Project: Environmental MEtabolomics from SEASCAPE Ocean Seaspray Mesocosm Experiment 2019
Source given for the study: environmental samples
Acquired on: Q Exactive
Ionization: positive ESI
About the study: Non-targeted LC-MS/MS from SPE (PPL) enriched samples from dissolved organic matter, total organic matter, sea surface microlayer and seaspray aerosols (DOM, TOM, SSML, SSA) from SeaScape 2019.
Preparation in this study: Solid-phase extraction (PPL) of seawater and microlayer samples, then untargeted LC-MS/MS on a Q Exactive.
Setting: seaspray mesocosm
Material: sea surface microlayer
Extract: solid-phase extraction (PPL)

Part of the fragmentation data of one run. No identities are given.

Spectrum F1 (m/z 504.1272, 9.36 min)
173.997 269
187.977 228
266.043 594
276.030 206
288.028 10000
289.036 1500
306.039 1866
333.062 305
376.081 405

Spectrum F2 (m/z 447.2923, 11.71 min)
446.281 1954
447.293 10000

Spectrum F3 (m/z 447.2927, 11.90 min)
446.281 1449
447.293 10000

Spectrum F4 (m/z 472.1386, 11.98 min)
187.977 291
218.995 497
234.055 500
238.029 371
242.024 3860
244.039 402
272.033 1797
273.042 2297
290.045 10000
291.052 1595
302.044 597
313.061 442
327.053 442
344.092 1929
356.092 442
382.070 479
400.081 354
401.089 999

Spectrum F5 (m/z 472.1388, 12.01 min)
187.976 343
218.995 469
234.055 400
238.029 309
242.023 3821
244.039 438
272.033 1803
273.042 2212
290.044 10000
291.052 1578
302.044 568
313.060 444
327.051 492
344.091 2058
356.091 465
382.070 419
400.082 369
401.089 879

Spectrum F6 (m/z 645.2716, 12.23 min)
58.969 396
62.925 430
155.071 1515
173.080 1174
201.952 406
257.100 2920
261.132 653
283.114 2023
292.157 362
385.147 10000
406.182 360
411.163 5508
415.894 392
473.199 9824
499.216 3840
554.060 400
563.761 363
645.271 5762

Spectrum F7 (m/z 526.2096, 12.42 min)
171.047 2068
195.083 602
236.022 343
248.991 296
254.066 4502
272.077 3867
288.017 2235
307.012 3782
312.054 10000
314.124 986
325.022 403
330.064 1818
354.103 352
364.049 1030
365.033 852
383.043 6885
406.095 4355
490.188 917

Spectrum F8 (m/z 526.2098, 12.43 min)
171.047 2053
195.083 395
230.031 279
236.023 321
254.066 4827
272.077 3313
288.017 2068
307.011 3655
312.053 10000
314.124 1020
325.022 487
330.064 1949
354.100 316
364.048 950
365.032 850
383.043 6509
406.095 4202
490.188 976

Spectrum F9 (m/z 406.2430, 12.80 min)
129.053 1603
143.069 1567
161.080 2732
191.028 939
201.112 1193
203.106 5229
204.109 4539
205.044 1168
212.117 1514
215.127 2330
223.055 2040
243.172 1433
244.176 1536
245.076 1499
263.085 1184
286.188 1182
300.289 10000
344.315 4937

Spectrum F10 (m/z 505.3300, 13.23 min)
504.322 2949
505.335 10000

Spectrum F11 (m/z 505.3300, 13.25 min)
504.322 3721
505.335 10000

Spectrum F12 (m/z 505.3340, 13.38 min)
504.322 2141
505.334 10000

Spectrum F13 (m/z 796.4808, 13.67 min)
74.975 129
81.952 124
172.844 116
194.995 142
271.199 138
331.173 524
349.183 1312
352.935 130
376.460 145
427.514 132
492.237 137
581.080 126
670.267 122
680.970 163
692.642 132
757.872 161
773.779 164
796.480 10000

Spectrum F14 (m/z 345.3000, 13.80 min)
240.232 3662
241.235 5508
242.238 10000
273.165 209

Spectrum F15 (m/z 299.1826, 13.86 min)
143.085 51
253.196 103
281.191 64
299.183 10000

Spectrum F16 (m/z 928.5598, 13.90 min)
61.075 161
61.937 146
69.880 132
114.058 133
167.029 130
171.078 138
238.867 147
276.946 154
342.781 133
378.331 157
399.347 149
463.250 998
464.249 247
481.261 986
482.262 425
842.362 166
928.559 10000

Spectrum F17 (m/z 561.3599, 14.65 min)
561.360 10000

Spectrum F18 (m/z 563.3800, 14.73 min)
292.028 88
386.066 51
563.375 10000

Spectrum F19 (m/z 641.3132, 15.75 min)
85.122 149
91.926 143
144.960 153
192.840 151
295.148 279
351.139 252
369.152 1014
423.200 865
441.209 977
469.915 165
495.253 529
513.264 472
527.700 159
569.255 1179
581.197 147
600.128 159
605.930 143
641.313 10000

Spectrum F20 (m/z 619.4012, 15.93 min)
619.402 10000

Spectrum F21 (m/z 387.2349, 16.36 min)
185.096 91
329.229 1185
330.233 146
387.234 10000

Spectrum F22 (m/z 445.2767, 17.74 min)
387.272 10000
388.275 1921
409.183 323

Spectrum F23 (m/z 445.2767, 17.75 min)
387.272 10000
388.275 1998
409.183 306

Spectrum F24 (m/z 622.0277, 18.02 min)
125.991 1750
269.937 1462
287.948 1633
289.943 2583
290.927 1743
323.123 1632
331.954 4377
351.960 2756
353.955 1462
393.970 6533
413.977 3308
415.972 2727
455.987 4348
475.993 4023
477.989 5820
540.005 9048
558.016 2681
622.029 10000

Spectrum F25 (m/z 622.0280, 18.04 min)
125.991 1584
269.937 1278
289.943 2427
290.927 1449
331.954 4233
333.950 1289
351.960 2754
353.956 1278
393.971 6416
413.977 3044
415.972 2688
455.987 4429
457.983 1276
475.993 4221
477.989 6392
540.006 9678
558.017 2734
622.029 10000

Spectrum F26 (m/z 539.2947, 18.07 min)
125.991 2081
185.115 5083
186.118 2734
265.081 6035
266.084 2954
289.943 2200
311.947 2180
331.954 5054
333.949 2549
373.964 2637
393.970 10000
409.196 2705
410.199 6084
413.976 2340
455.987 8394
457.982 3257
475.993 8315
477.988 3289

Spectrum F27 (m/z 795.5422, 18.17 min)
795.543 10000

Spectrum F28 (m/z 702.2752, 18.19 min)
171.047 1178
195.082 257
221.897 208
294.009 644
346.004 620
346.991 660
364.998 487
370.040 10000
388.049 472
412.086 388
422.033 360
423.018 1390
441.032 663
464.082 2319
506.129 256

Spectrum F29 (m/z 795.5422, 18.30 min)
795.542 10000

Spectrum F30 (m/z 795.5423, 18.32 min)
795.543 10000

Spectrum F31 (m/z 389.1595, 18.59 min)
91.054 241
171.014 1298
229.034 537
247.045 10000
305.066 473
323.076 5347

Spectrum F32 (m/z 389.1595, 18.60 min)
91.054 231
171.014 1204
229.034 538
247.045 10000
287.056 264
305.066 546
323.076 5220

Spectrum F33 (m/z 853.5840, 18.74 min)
853.584 10000

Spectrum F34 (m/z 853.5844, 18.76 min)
853.584 10000

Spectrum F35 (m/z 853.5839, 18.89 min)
853.584 10000

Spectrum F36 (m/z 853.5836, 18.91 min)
153.814 54
853.584 10000

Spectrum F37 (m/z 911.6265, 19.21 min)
911.626 10000

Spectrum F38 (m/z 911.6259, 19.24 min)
911.626 10000

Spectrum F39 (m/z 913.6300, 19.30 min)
66.020 187
80.914 170
296.334 220
913.632 10000

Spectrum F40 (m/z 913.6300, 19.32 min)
116.998 198
298.162 289
406.993 228
449.956 208
492.342 224
503.218 219
548.340 201
604.525 202
638.165 328
751.509 200
778.339 204
913.633 10000

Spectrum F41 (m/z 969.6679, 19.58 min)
56.992 79
78.917 85
223.019 92
348.850 98
367.135 135
386.075 96
407.436 90
514.575 128
565.435 82
596.198 100
662.278 97
913.202 84
969.668 10000

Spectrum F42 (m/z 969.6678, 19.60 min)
57.974 57
65.041 57
101.876 51
141.946 52
152.024 52
153.915 51
166.102 53
166.125 51
267.989 50
290.929 56
383.812 51
403.127 51
454.396 51
465.858 56
823.253 53
857.340 54
903.269 66
969.668 10000

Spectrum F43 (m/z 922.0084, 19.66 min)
175.988 2729
247.932 4189
250.912 3196
256.966 2413
319.933 2722
321.929 10000
339.940 2272
341.935 4360
342.919 2299
433.942 3923
453.949 5762
454.932 2405
545.956 2649
565.962 6514
566.951 1362
677.976 5283
789.989 3796
922.008 5186

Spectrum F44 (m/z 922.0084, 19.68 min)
175.988 2290
247.932 4402
250.912 3035
256.966 2496
319.934 2737
321.929 10000
339.940 2085
341.935 4302
342.918 2274
433.943 4207
453.949 5786
454.933 2378
545.956 2969
565.962 6895
566.949 1476
677.975 4697
789.989 3716
922.009 5151

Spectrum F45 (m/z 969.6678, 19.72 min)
969.668 10000

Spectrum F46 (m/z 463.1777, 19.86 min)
227.022 270
229.001 1583
247.012 768
285.043 351
287.023 294
303.053 720
305.032 10000
323.042 829

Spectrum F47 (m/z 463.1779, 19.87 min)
227.021 291
229.001 1517
247.011 699
285.042 262
287.021 417
303.053 823
305.032 10000
323.043 911

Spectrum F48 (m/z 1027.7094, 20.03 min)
69.965 80
73.071 72
152.018 74
169.068 72
222.080 75
269.262 73
312.311 79
320.055 73
339.168 75
339.815 85
492.589 77
493.409 73
551.954 88
609.695 86
765.054 91
1027.709 10000

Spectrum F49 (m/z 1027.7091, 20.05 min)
56.079 80
90.931 74
100.113 62
107.108 65
108.945 65
148.132 68
175.214 68
203.138 82
278.764 71
297.134 69
482.043 72
628.253 83
717.112 81
813.647 117
894.861 69
1027.709 10000

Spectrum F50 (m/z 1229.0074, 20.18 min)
153.986 815
173.992 848
175.988 1051
247.932 3088
250.912 1113
288.001 950
321.929 3855
330.906 10000
342.919 1124
404.902 8306
424.909 1523
453.949 801
496.908 845
516.916 5283
536.922 2708
628.930 2544
648.935 1783
740.943 994

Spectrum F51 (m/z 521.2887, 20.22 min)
73.065 213
120.966 909
153.088 465
160.997 439
171.099 4175
233.055 335
251.065 10000
261.122 1209
265.081 526
289.124 348
349.142 405
381.162 713
391.221 9844
405.238 259

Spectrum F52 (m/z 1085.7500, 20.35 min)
113.850 105
238.198 112
329.878 116
350.994 116
401.305 104
478.987 116
487.269 120
523.823 112
534.566 121
580.062 103
633.843 110
856.856 115
944.716 130
1085.751 10000

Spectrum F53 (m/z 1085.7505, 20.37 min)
182.836 207
187.165 121
328.328 126
350.081 127
391.709 130
479.742 128
540.607 124
768.251 134
780.656 121
798.899 121
871.210 183
889.255 122
1085.751 10000

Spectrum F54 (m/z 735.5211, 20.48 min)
735.521 10000

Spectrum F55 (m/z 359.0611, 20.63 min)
91.054 656
268.978 8525
270.958 271
272.973 460
283.030 1005
285.009 1074
286.989 4578
288.968 1091
290.947 248
303.020 486
304.999 2191
343.030 358
345.009 715
359.061 10000

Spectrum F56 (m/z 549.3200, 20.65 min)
233.153 10000
234.157 1265
549.320 7700

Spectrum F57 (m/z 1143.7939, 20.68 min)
74.907 308
115.999 343
136.148 261
163.191 311
193.128 300
251.946 286
277.159 280
294.242 316
551.254 296
584.267 304
686.160 316
890.253 307
895.965 349
1143.794 10000

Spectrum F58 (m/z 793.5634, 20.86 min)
701.766 51
793.563 10000

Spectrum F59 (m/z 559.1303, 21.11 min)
56.070 495
62.924 551
101.101 496
107.920 506
163.981 558
199.917 508
233.153 805
234.054 613
253.148 549
298.032 574
327.975 552
333.002 609
362.378 549
410.504 555
471.288 861
500.178 511
503.276 657
559.131 10000

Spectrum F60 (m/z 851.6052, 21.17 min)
56.892 59
62.042 59
87.897 75
87.983 56
140.144 59
385.298 62
406.210 96
534.109 60
851.606 10000

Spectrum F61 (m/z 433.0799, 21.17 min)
73.046 988
91.057 9556
93.036 866
109.067 285
114.073 591
167.088 421
169.068 10000
266.999 437
268.978 2971
285.009 6392
286.988 1438
303.020 3262
305.001 331
323.139 314
339.038 463
345.009 4167
361.039 305
433.079 2932

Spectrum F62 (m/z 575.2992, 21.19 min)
233.153 699
247.133 561
403.154 222
431.148 438
431.222 176
432.153 135
469.202 134
487.211 972
488.215 334
505.217 264
519.247 173
519.310 4517
520.313 1906
521.316 305
547.304 302
560.276 399
561.283 371
575.300 10000

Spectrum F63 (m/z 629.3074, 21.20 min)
59.942 165
116.959 277
127.994 195
150.869 173
186.125 181
247.309 174
302.366 176
318.696 181
331.658 174
373.996 261
375.025 179
410.909 170
480.120 202
511.582 165
521.356 181
569.143 165
587.287 323
629.307 10000

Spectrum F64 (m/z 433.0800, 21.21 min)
73.046 897
91.057 8872
93.036 1084
109.068 260
114.073 587
167.088 400
169.068 10000
268.978 2847
283.263 676
285.009 6543
286.988 1361
303.020 3250
305.000 316
323.137 610
339.038 483
345.009 3853
361.041 262
433.079 2527

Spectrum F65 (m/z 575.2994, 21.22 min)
71.096 130
233.153 1226
247.131 395
417.167 583
431.144 364
455.333 172
459.208 305
469.200 138
484.124 137
487.210 848
505.218 255
519.309 4590
547.300 276
560.269 292
561.272 227
575.298 10000

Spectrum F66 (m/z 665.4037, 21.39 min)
59.049 835
74.101 844
98.073 692
100.138 661
101.978 659
221.219 642
233.153 3070
249.185 6847
267.805 1183
309.084 870
347.146 1054
353.228 738
357.129 1346
367.241 738
385.198 2943
417.223 1249
657.193 778
665.399 10000

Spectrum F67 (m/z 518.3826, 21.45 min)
259.168 855
273.111 457
273.220 604
287.162 384
315.231 1107
329.174 10000
343.189 235
361.200 431
385.236 5679
441.299 271

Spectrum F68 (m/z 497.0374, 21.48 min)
169.068 685
229.068 656
326.965 400
328.946 330
344.976 5088
346.955 2554
362.988 316
364.965 455
402.997 10000
408.220 373
421.007 8940
439.017 1552
497.033 539

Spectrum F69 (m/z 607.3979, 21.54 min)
97.022 1430
220.827 1554
233.153 10000
331.400 1473
375.193 1681
430.001 1637
437.266 3547
565.312 8955

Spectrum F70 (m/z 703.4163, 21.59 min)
473.265 10000
474.269 2908
529.328 4026
530.332 1967
542.300 1337
543.308 3127
557.364 2676
558.367 1047
572.309 7388
573.315 4165
575.334 2229
600.341 1449
615.365 3237
616.368 1390
617.379 4280
618.382 2194
661.369 1019
703.409 2329

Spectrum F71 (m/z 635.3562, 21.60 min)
241.155 617
249.185 7461
271.131 466
271.166 220
299.161 1429
313.177 1926
314.185 10000
327.190 253
329.136 4536
331.152 402
331.187 287
371.183 490
387.214 737
521.250 215
563.301 276

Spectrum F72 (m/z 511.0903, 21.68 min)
75.026 624
79.021 713
91.057 3850
93.036 7158
116.052 758
167.089 8481
169.068 10000
233.154 707
234.157 754
268.978 710
285.009 1703
303.020 780
342.997 1509
345.009 6597
401.017 1272
417.049 6543
419.029 1350
435.060 776

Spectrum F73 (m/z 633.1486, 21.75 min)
181.047 561
195.026 562
210.050 4878
249.186 1743
271.167 609
376.788 302
382.175 5171
384.190 2485
385.200 1082
424.696 327
427.210 1392
445.305 902
446.314 392
461.299 516
521.243 299
545.284 821
569.323 5288
601.350 10000

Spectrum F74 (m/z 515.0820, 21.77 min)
152.062 2563
153.070 10000
165.069 640
167.085 2585
217.104 954
288.969 2408
345.012 1565
346.987 1379
364.998 1078
405.008 2361
421.041 6494
423.020 8320
439.051 842
441.030 5972
459.042 1761
459.249 939
487.322 3232
